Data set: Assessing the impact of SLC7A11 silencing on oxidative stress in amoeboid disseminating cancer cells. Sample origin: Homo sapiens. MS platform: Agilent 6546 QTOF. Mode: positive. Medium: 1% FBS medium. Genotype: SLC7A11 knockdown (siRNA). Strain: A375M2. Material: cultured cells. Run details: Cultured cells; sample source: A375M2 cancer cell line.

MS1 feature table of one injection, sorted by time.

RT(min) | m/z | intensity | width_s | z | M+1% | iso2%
8.74 | 767.874 | 4.9e3 | 9 | - | - | -
8.74 | 459.963 | 4.9e3 | 10 | - | - | -
8.76 | 377.994 | 2.3e4 | 11 | 1 | 27 | 21
8.76 | 547.952 | 2.1e4 | 11 | 1 | 15 | -
8.76 | 585.899 | 1.5e4 | 12 | 1 | 18 | -
8.76 | 166.017 | 1.3e4 | 12 | - | - | -
8.76 | 461.958 | 1.3e4 | 11 | - | - | -
8.76 | 212.075 | 1.1e4 | 9 | - | - | -
8.76 | 515.074 | 1.1e4 | 9 | - | - | -
8.76 | 100.027 | 1.0e4 | 9 | - | - | -
8.76 | 597.037 | 8.4e3 | 10 | - | - | -
8.76 | 399.989 | 7.6e3 | 9 | - | - | -
8.76 | 783.841 | 7.3e3 | 12 | - | - | -
8.76 | 180.221 | 7.0e3 | 9 | - | - | -
8.76 | 277.019 | 6.0e3 | 8 | - | - | -
8.76 | 1013.512 | 5.8e3 | 9 | - | - | -
8.76 | 764.953 | 5.6e3 | 10 | - | - | -
8.76 | 475.969 | 5.3e3 | 11 | - | - | -
8.76 | 136.006 | 5.1e3 | 10 | - | - | -
8.76 | 654.768 | 5.0e3 | 44 | - | - | -
8.77 | 140.070 | 2.3e4 | 11 | 1 | 10 | -
8.77 | 152.055 | 2.2e4 | 11 | - | - | -
8.77 | 742.972 | 2.0e4 | 10 | 1 | 26 | -
8.77 | 529.062 | 1.8e4 | 9 | 1 | 25 | -
8.77 | 358.003 | 1.6e4 | 11 | - | - | -
8.77 | 152.037 | 1.2e4 | 10 | - | - | -
8.77 | 169.065 | 1.0e4 | 8 | - | - | -
8.77 | 310.019 | 9.1e3 | 10 | - | - | -
8.77 | 726.995 | 8.7e3 | 10 | 1 | 33 | 47
8.77 | 541.211 | 8.5e3 | 7 | 1 | 56 | 25
8.77 | 387.962 | 8.0e3 | 10 | - | - | -
8.77 | 375.982 | 7.7e3 | 11 | - | - | -
8.77 | 122.027 | 7.5e3 | 10 | - | - | -
8.77 | 353.100 | 7.0e3 | 9 | - | - | -
8.77 | 571.916 | 6.4e3 | 8 | - | - | -
8.77 | 110.975 | 5.6e3 | 12 | - | - | -
8.77 | 158.089 | 5.5e3 | 9 | - | - | -
8.79 | 569.932 | 2.2e4 | 10 | 1 | 15 | -
8.79 | 196.036 | 2.1e4 | 10 | 1 | 16 | 16
8.79 | 164.001 | 2.0e4 | 10 | - | - | -
8.79 | 396.895 | 1.6e4 | 14 | - | - | -
8.79 | 383.128 | 1.5e4 | 10 | - | - | -
8.79 | 337.135 | 1.5e4 | 9 | 1 | 18 | -
8.79 | 164.088 | 1.4e4 | 14 | - | - | -
8.79 | 124.060 | 1.1e4 | 11 | - | - | -
8.79 | 338.002 | 1.1e4 | 10 | 1 | 21 | -
8.79 | 551.044 | 1.1e4 | 9 | 1 | 24 | -
8.79 | 1013.317 | 9.9e3 | 8 | - | - | -
8.79 | 258.004 | 9.6e3 | 9 | - | - | -
8.79 | 246.025 | 9.0e3 | 11 | - | - | -
8.79 | 138.022 | 8.7e3 | 11 | - | - | -
8.79 | 276.521 | 8.3e3 | 8 | - | - | -
8.79 | 771.098 | 8.0e3 | 7 | - | - | -
8.79 | 390.963 | 7.9e3 | 9 | - | - | -
8.79 | 844.768 | 7.1e3 | 11 | - | - | -
8.79 | 114.033 | 6.8e3 | 11 | - | - | -
8.79 | 394.850 | 6.6e3 | 60 | - | - | -
8.79 | 562.092 | 6.1e3 | 7 | - | - | -
8.79 | 456.953 | 5.4e3 | 9 | - | - | -
8.79 | 723.942 | 5.3e3 | 12 | - | - | -
8.79 | 626.774 | 5.0e3 | 15 | - | - | -
8.81 | 242.915 | 2.2e4 | 12 | - | - | -
8.81 | 198.060 | 1.2e4 | 10 | - | - | -
8.81 | 384.137 | 1.1e4 | 9 | 1 | 32 | -
8.81 | 127.065 | 1.1e4 | 13 | - | - | -
8.81 | 598.055 | 8.3e3 | 8 | - | - | -
8.81 | 844.264 | 7.4e3 | 13 | 3 | 103 | -
8.81 | 1013.115 | 7.0e3 | 9 | - | - | -
8.81 | 571.911 | 6.5e3 | 12 | - | - | -
8.81 | 755.120 | 6.2e3 | 7 | 1 | 49 | -
8.81 | 557.189 | 5.6e3 | 7 | - | - | -
8.81 | 385.138 | 5.1e3 | 6 | - | - | -
8.82 | 249.059 | 2.0e4 | 9 | 1 | 18 | -
8.82 | 576.079 | 1.0e4 | 7 | 1 | 23 | -
8.82 | 614.023 | 6.8e3 | 9 | - | - | -
8.82 | 401.114 | 6.7e3 | 7 | - | - | -
8.82 | 1012.915 | 6.6e3 | 8 | - | - | -
8.82 | 141.056 | 6.3e3 | 6 | - | - | -
8.82 | 116.061 | 6.0e3 | 5 | - | - | -
8.82 | 1013.522 | 5.6e3 | 7 | - | - | -
8.82 | 1013.301 | 5.5e3 | 7 | - | - | -
8.82 | 440.986 | 5.2e3 | 7 | - | - | -
8.82 | 620.040 | 5.2e3 | 6 | - | - | -
8.82 | 312.037 | 5.0e3 | 9 | - | - | -
8.84 | 117.069 | 1.2e4 | 9 | - | - | -
8.84 | 160.075 | 1.1e4 | 6 | - | - | -
8.84 | 189.082 | 8.7e3 | 8 | - | - | -
8.84 | 116.049 | 7.8e3 | 8 | - | - | -
8.84 | 205.472 | 6.1e3 | 13 | - | - | -
8.84 | 723.799 | 5.2e3 | 8 | - | - | -
8.86 | 419.006 | 6.4e3 | 5 | - | - | -
8.86 | 227.077 | 6.2e3 | 8 | - | - | -
8.86 | 103.053 | 4.9e3 | 9 | - | - | -
8.87 | 174.877 | 5.8e3 | 49 | - | - | -
8.87 | 724.229 | 5.4e3 | 10 | - | - | -
8.89 | 406.169 | 1.4e4 | 8 | 1 | 30 | -
8.89 | 196.057 | 5.1e3 | 5 | - | - | -
8.91 | 118.946 | 7.9e3 | 19 | - | - | -
8.91 | 357.070 | 7.4e3 | 7 | - | - | -
8.91 | 158.968 | 7.3e3 | 22 | - | - | -
